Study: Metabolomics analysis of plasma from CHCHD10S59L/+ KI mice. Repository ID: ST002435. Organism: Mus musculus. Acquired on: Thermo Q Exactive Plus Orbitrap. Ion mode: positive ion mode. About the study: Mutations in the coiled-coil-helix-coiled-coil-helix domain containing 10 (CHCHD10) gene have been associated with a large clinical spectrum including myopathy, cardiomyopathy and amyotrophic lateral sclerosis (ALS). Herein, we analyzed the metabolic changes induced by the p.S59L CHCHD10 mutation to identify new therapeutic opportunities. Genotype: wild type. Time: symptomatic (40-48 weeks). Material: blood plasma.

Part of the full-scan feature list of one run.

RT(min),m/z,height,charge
9.59,125.000,1.8e6,-
9.59,558.798,4.5e5,-
9.60,478.330,1.5e6,1
9.60,98.985,1.1e6,-
9.60,496.632,4.9e5,1
9.60,110.027,3.8e5,-
9.61,595.259,5.8e5,-
9.61,74.061,4.9e5,-
9.61,566.456,3.9e5,-
9.61,217.130,3.2e5,-
9.62,83.061,1.3e6,-
9.62,231.062,2.9e5,-
9.62,496.041,2.8e5,-
9.63,114.067,1.4e6,-
9.63,170.033,4.2e5,-
9.63,624.389,3.9e5,-
9.63,583.300,5.0e5,-
9.63,154.059,4.1e5,-
9.63,610.410,3.8e5,-
9.63,679.442,3.5e5,-
9.64,566.323,2.1e6,1
9.64,263.147,1.4e6,-
9.64,133.074,9.6e5,-
9.64,90.056,2.0e6,-
9.64,540.366,4.0e5,-
9.65,582.297,1.6e6,-
9.65,172.134,4.8e5,-
9.65,551.328,4.7e5,-
9.65,643.257,2.9e5,-
9.65,536.373,2.2e6,1
9.65,147.085,5.5e5,-
9.66,506.361,1.6e6,-
9.66,58.065,2.9e5,-
9.66,544.007,3.7e5,-
9.66,550.828,8.9e5,-
9.67,524.059,9.6e5,1
9.67,560.813,5.2e5,-
9.67,544.680,3.1e5,-
9.68,160.061,3.2e5,-
9.68,797.542,1.3e6,2
9.68,524.691,1.0e6,1
9.68,545.841,9.0e5,-
9.68,564.438,3.3e5,-
9.68,627.473,3.1e5,-
9.68,104.105,2.8e5,-
9.69,623.290,7.6e5,1
9.69,807.024,6.7e5,2
9.69,863.077,3.2e5,-
9.69,144.066,1.7e6,-
9.69,507.365,5.8e5,-
9.69,524.045,3.8e5,-
9.69,303.193,3.7e5,-
9.70,592.347,1.7e6,1
9.70,546.847,6.0e5,-
9.70,123.041,3.3e5,-
9.70,797.039,1.2e6,-
9.70,568.362,1.1e6,1
9.70,141.066,8.3e5,-
9.70,110.009,1.2e6,-
9.70,796.030,9.0e5,2
9.70,483.329,3.5e5,-
9.71,584.336,6.1e5,-
9.71,653.427,5.2e5,-
9.71,584.313,3.1e5,-
9.71,534.345,2.0e6,2
9.71,128.020,1.1e6,-
9.72,482.325,1.5e6,-
9.72,192.062,1.3e6,-
9.72,497.160,4.4e5,-
9.72,806.015,3.8e5,2
9.72,795.524,1.2e6,-
9.72,61.041,6.8e5,-
9.72,544.831,5.2e5,-
9.72,522.663,4.9e5,1
9.72,136.112,3.3e5,-
9.72,592.329,3.0e5,-
9.73,153.033,1.0e6,-
9.73,169.046,8.0e5,-
9.73,805.006,3.2e5,-
9.74,625.457,3.7e5,-
9.74,590.332,2.1e6,1
9.74,522.042,7.3e5,1
9.74,147.077,1.9e6,-
9.74,794.017,1.9e6,2
9.74,152.036,8.8e5,-
9.74,621.273,7.4e5,-
9.74,582.800,3.0e5,-
9.74,550.317,2.9e5,-
9.75,504.345,1.0e6,-
9.75,548.812,4.5e5,-
9.75,170.118,2.9e5,-
9.75,522.679,4.9e5,1
9.75,804.503,4.0e5,-
9.75,805.507,3.5e5,-
9.76,505.349,5.8e5,-
9.76,74.097,5.3e5,-
9.76,527.341,6.4e5,-
9.77,148.080,5.3e5,-
9.77,562.312,4.1e5,-
9.77,564.307,3.1e5,-
9.77,538.424,1.1e6,1
9.77,788.016,3.8e5,2
9.77,345.702,3.6e5,2
9.78,124.087,3.0e5,-
9.78,690.397,3.7e5,1
9.78,527.843,3.0e5,2
9.79,548.312,6.9e5,-
9.79,74.097,4.8e5,-
9.79,532.332,1.2e6,2
9.79,61.041,5.5e5,-
9.79,793.006,5.4e5,2
9.80,315.116,9.1e5,1
9.80,169.059,7.0e5,-
9.80,215.052,6.6e5,-
9.80,526.334,3.5e5,2
9.80,185.033,3.2e5,-
9.80,524.372,2.0e6,-
9.80,101.072,9.3e5,-
9.81,171.077,1.3e6,-
9.81,688.381,4.3e5,-
9.81,598.318,3.0e5,-
9.81,148.074,3.2e5,-
9.82,790.994,1.5e6,2
9.82,344.693,5.1e5,2
9.82,520.647,7.3e5,-
9.82,588.317,6.0e5,1
9.83,132.066,3.2e5,-
9.83,520.029,1.1e6,1
9.84,619.257,5.3e5,-
9.84,779.996,4.8e5,-
9.84,502.331,1.8e6,1
9.84,560.336,5.7e5,-
9.85,468.309,1.2e6,-
9.85,778.993,9.4e5,2
9.85,546.797,5.5e5,2
9.85,217.108,3.2e5,-
9.85,519.827,1.1e6,-
9.85,520.661,8.5e5,-
9.85,570.342,8.4e5,1
9.86,58.065,6.7e5,-
9.86,767.495,8.9e5,2
9.86,534.796,5.4e5,-
9.86,60.045,4.9e5,-
9.86,582.378,4.4e5,-
9.87,496.058,1.5e6,1
9.87,58.065,5.6e5,-
9.87,536.300,3.9e5,-
9.87,143.082,3.7e5,-
9.87,105.111,3.5e5,-
9.87,479.334,1.4e6,-
9.87,185.077,6.2e5,-
9.88,497.783,5.7e5,-
9.88,495.470,4.4e5,-
9.88,204.087,4.1e5,-
9.88,125.000,2.0e6,-
9.88,507.325,1.7e6,2
9.88,98.985,1.7e6,-
9.88,564.316,8.6e5,1
9.88,258.111,3.5e5,-
9.88,282.280,2.9e5,-
9.89,496.633,2.3e6,1
9.89,71.073,3.9e5,-
9.89,71.074,3.4e5,-
9.89,166.063,3.1e5,-
9.89,524.300,6.2e5,-
9.90,171.149,4.7e5,-
9.90,479.319,4.1e5,-
9.90,522.798,1.5e6,2
9.90,595.258,1.0e6,1
9.90,770.466,7.9e5,2
9.90,86.061,5.9e5,-
9.90,538.352,5.1e5,-
9.91,391.285,5.2e5,-
9.91,100.076,4.3e5,-
9.91,523.360,3.3e5,-
9.91,754.993,1.1e6,2
9.91,153.033,4.0e5,-
9.91,70.066,3.2e5,-
9.92,61.041,7.1e5,-
9.92,200.092,4.0e5,-
9.92,525.375,3.6e5,-
9.93,204.124,1.2e6,1
9.93,88.076,1.1e6,-
9.93,568.325,8.6e5,1
9.93,184.986,4.1e5,-
9.93,574.318,4.0e5,-
9.93,170.118,3.4e5,-
9.93,544.341,3.1e5,-
9.94,497.160,1.5e6,1
9.94,522.357,9.8e5,-
9.94,279.171,6.8e5,-
9.94,668.415,3.7e5,1
9.95,72.082,6.1e5,-
9.95,287.111,4.4e5,-
9.95,506.326,5.1e5,-
9.96,516.307,2.3e6,1
9.96,532.281,1.9e6,1
9.96,159.113,6.2e5,-
9.97,262.166,2.1e6,1
9.97,72.082,6.4e5,-
9.98,564.368,3.6e5,1
9.99,566.326,4.3e5,1
9.99,86.061,5.6e5,-
9.99,504.307,4.6e5,1
9.99,520.282,3.5e5,1
9.99,606.318,3.5e5,1
9.99,283.666,4.6e5,2
9.99,248.150,3.4e5,-
10.00,114.067,4.3e5,-
10.01,61.041,6.4e5,-
10.01,141.066,4.2e5,-
10.01,586.348,4.1e5,1
10.02,72.082,7.0e5,-
10.02,60.045,4.1e5,-
10.02,316.224,7.1e5,1
10.03,130.050,7.5e5,-
10.03,112.076,5.3e5,-
10.04,492.310,4.5e5,-
10.05,132.077,2.0e6,1
10.05,550.315,5.5e5,1
10.05,562.352,5.4e5,1
10.06,189.124,3.0e5,-
10.06,708.447,6.3e5,1
10.07,70.066,3.4e5,-
10.07,88.076,1.5e6,-
10.07,692.416,4.8e5,1
10.07,114.067,4.7e5,-
10.08,176.165,3.6e5,-
10.08,60.045,4.4e5,-
10.08,150.128,3.1e5,-
10.08,267.664,3.0e5,-
10.09,127.051,6.9e5,-
10.09,72.082,5.7e5,-
10.09,480.346,4.0e5,-
10.09,74.097,8.5e5,-
10.09,59.073,3.8e5,-
10.10,102.092,1.9e6,-
10.10,490.292,4.3e5,-
10.11,558.320,1.3e6,1
10.11,582.320,1.0e6,1
10.11,542.325,9.1e5,1
10.11,578.347,5.8e5,1
10.11,240.090,3.8e5,-
10.11,506.265,3.0e5,-
10.11,58.066,2.2e6,-
10.11,88.076,1.5e6,-
10.11,103.040,8.2e5,-
10.12,163.110,1.7e6,1
10.12,271.666,7.4e5,2
10.12,59.074,6.6e5,-
10.12,139.988,3.6e5,-
10.12,175.108,5.9e5,-
10.12,576.331,4.1e5,-
10.12,85.029,3.1e5,-
10.12,139.058,1.5e6,-
10.12,83.061,1.2e6,-
10.12,61.041,8.0e5,-
10.12,574.315,5.1e5,1
10.13,122.097,2.1e6,-
10.13,118.053,8.3e5,-
10.13,112.076,7.2e5,-
10.13,506.362,5.3e5,-
10.13,294.687,4.9e5,2
10.13,60.082,4.5e5,-
10.15,319.224,8.2e5,-
10.16,562.352,1.2e6,-
10.16,59.074,9.3e5,-
10.16,510.320,5.9e5,-
10.16,102.056,3.7e5,-
10.16,156.042,1.8e6,-
10.16,315.229,4.2e5,-
10.16,159.115,3.6e5,-
10.16,124.040,2.9e5,-
10.16,119.084,2.3e6,1
10.16,255.134,7.3e5,-
10.16,504.344,2.9e5,-
10.17,74.097,9.7e5,-
10.17,317.255,7.3e5,1
10.17,563.355,3.4e5,-
10.18,86.061,6.2e5,-
10.18,297.179,3.6e5,-
10.18,236.939,3.5e5,-
10.18,123.100,2.9e5,-
10.18,140.068,2.2e6,-
10.18,273.122,4.4e5,-
10.18,258.151,3.4e5,-
10.19,184.073,5.2e5,-
10.19,104.071,3.6e5,-
10.19,186.957,3.0e5,-
10.20,118.051,5.0e5,-
10.20,60.045,3.7e5,-
10.20,572.298,3.5e5,1
10.21,114.092,6.7e5,-
10.21,136.112,3.9e5,-
10.22,518.325,2.8e5,-
10.23,279.171,5.2e5,-
10.23,664.384,7.7e5,1
10.24,74.061,5.3e5,-
10.24,558.320,1.1e6,-
10.24,74.097,8.8e5,-
10.24,174.113,4.7e5,-
10.24,249.153,3.9e5,-
10.24,118.053,3.1e5,-
10.25,88.076,1.5e6,-
10.25,83.061,1.4e6,-
10.25,70.066,3.8e5,-
10.25,152.071,5.3e5,1
10.25,559.323,3.8e5,-
10.26,60.045,3.8e5,-
10.26,480.346,3.8e5,1
10.26,130.050,3.0e5,-
10.27,576.331,8.2e5,1
10.28,538.342,5.2e5,-
10.28,112.076,5.1e5,-
10.28,176.129,4.1e5,1
10.28,468.346,3.5e5,-
10.30,213.124,5.1e5,1
10.31,600.331,5.8e5,1
10.31,540.367,4.6e5,1
10.31,187.108,4.4e5,-
10.31,552.322,3.0e5,-
10.31,556.303,1.3e6,1
10.31,572.276,5.7e5,-
10.33,189.124,9.9e5,1
10.33,141.066,1.0e6,1
10.33,84.081,4.4e5,-
10.34,114.092,5.3e5,-
10.34,60.045,3.3e5,-
10.34,112.076,5.7e5,-
10.34,58.066,4.5e5,-
10.34,114.067,4.4e5,-
10.35,166.084,6.8e5,-
10.35,70.066,3.8e5,-
10.35,83.061,1.5e6,-
10.35,182.058,4.8e5,-
10.36,129.066,1.4e6,1
10.36,287.197,1.3e6,1
10.36,145.100,1.0e6,1
10.36,86.061,6.7e5,-
10.36,84.081,5.0e5,-
10.36,58.066,4.9e5,-
10.36,678.400,4.1e5,1
10.36,452.315,3.3e5,-
10.36,265.203,3.1e5,-
10.36,259.666,1.5e6,2
10.37,120.102,4.0e5,-
10.37,547.387,9.4e5,1
10.37,72.082,7.2e5,-
10.37,224.627,4.6e5,2
10.37,538.386,3.6e5,1
10.38,146.109,6.2e5,-
10.38,131.090,5.8e5,-
10.38,149.024,4.3e5,-
10.38,60.045,4.0e5,-
10.38,61.041,6.3e5,-
10.38,144.057,5.6e5,-
10.38,552.331,3.4e5,1
10.39,574.316,6.0e5,1
10.40,198.088,1.0e6,1
10.40,454.330,5.3e5,1
10.41,72.082,7.0e5,-
10.41,578.347,5.3e5,-
10.41,100.076,3.9e5,-
10.42,86.061,5.7e5,-
10.42,614.310,3.4e5,-
10.43,588.271,1.3e6,1
10.43,61.041,5.8e5,-
10.44,560.336,4.2e5,1
10.45,508.305,5.8e5,-
10.45,538.353,2.2e6,1
10.45,112.076,5.7e5,-
10.46,566.310,5.7e5,-
10.47,532.304,4.0e5,-
10.48,406.271,3.0e5,1
10.48,533.371,8.8e5,1
10.49,197.090,4.4e5,1
10.49,152.071,3.0e5,-
10.50,112.076,8.5e5,-
10.50,191.103,8.4e5,1
10.51,61.041,6.2e5,-
10.51,576.331,1.3e6,1
10.51,72.045,3.1e5,-
10.52,564.295,7.1e5,1
10.52,650.368,1.2e6,1
10.53,86.061,5.8e5,-
10.54,102.092,4.3e5,-
10.55,114.092,4.7e5,-
10.56,572.298,4.2e5,1
10.59,518.325,3.1e5,1
10.60,508.305,1.4e6,1
10.60,265.155,3.6e5,1
10.60,592.326,1.5e6,1
10.61,614.311,3.8e5,1
10.61,60.045,3.9e5,-
10.63,130.050,4.1e5,-
10.64,548.300,1.8e6,1
10.64,74.097,9.3e5,-
10.64,130.050,4.2e5,-
10.64,120.102,3.6e5,-
10.64,512.336,1.2e6,1
